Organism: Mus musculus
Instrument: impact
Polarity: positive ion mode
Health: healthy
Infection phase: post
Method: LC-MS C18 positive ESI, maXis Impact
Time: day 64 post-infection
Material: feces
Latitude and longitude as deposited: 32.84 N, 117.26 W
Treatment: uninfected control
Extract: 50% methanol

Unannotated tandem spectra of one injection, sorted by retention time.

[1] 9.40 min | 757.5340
447.2950:100;505.3345:92;117.0954:88
563.3782:83;389.2531:82;175.1368:69
621.4180:68;679.4595:62;737.5003:53
186.1289:45

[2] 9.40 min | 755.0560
117.0959:100;175.1373:87;447.2948:86
505.3347:83;563.3780:71;389.2529:59
621.4181:49;233.1777:49;679.4611:47
737.5022:39

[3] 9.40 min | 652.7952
117.0957:100;175.1379:77;505.3317:54
649.4304:53;389.2503:50;99.0857:50
115.0792:49;233.1792:47;649.7589:45
447.2927:43

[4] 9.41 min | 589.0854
389.2517:100;447.2925:90;585.7202:81
586.0548:66;505.3358:66;117.0956:65
175.1365:54;586.3881:50;585.3851:47
331.2093:42

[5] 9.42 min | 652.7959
117.0959:100;175.1372:71;447.2921:68
505.3357:59;133.0910:56;389.2500:54
157.1268:41;563.3790:41;649.4354:40
621.4146:34

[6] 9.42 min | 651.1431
117.0955:100;648.9386:88;447.2932:87
175.1379:78;648.6898:76;649.4254:74
648.4376:73;389.2521:62;505.3315:62
563.3757:58

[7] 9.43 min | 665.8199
663.7673:100;663.4332:99;664.1005:62
117.0962:46;505.3345:46;447.2933:41
175.1374:39;389.2505:39;563.3754:38
621.4209:33

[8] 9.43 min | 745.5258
745.5165:100;117.0960:85;175.1369:60
447.2929:51;505.3373:41;737.5049:39
233.1790:38;389.2519:38;563.3755:37
621.4180:37

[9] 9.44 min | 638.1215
117.0960:100;175.1377:89;635.9128:77
635.4099:73;635.6597:71;447.2944:55
636.1612:52;563.3749:50;389.2521:50
87.0490:49

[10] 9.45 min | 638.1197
117.0955:100;175.1368:82;447.2957:78
635.4160:67;389.2536:66;635.6639:62
505.3352:62;133.0909:58;563.3777:51
635.9159:46

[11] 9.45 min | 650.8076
649.0925:100;648.7567:82;117.0960:81
447.2907:68;505.3334:57;389.2495:56
648.6877:56;648.4398:46;563.3741:45
175.1374:43

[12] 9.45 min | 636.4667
117.0961:100;447.2924:80;175.1364:66
505.3343:62;389.2525:61;634.7531:50
133.0902:47;563.3798:41;157.1254:39
634.4191:38
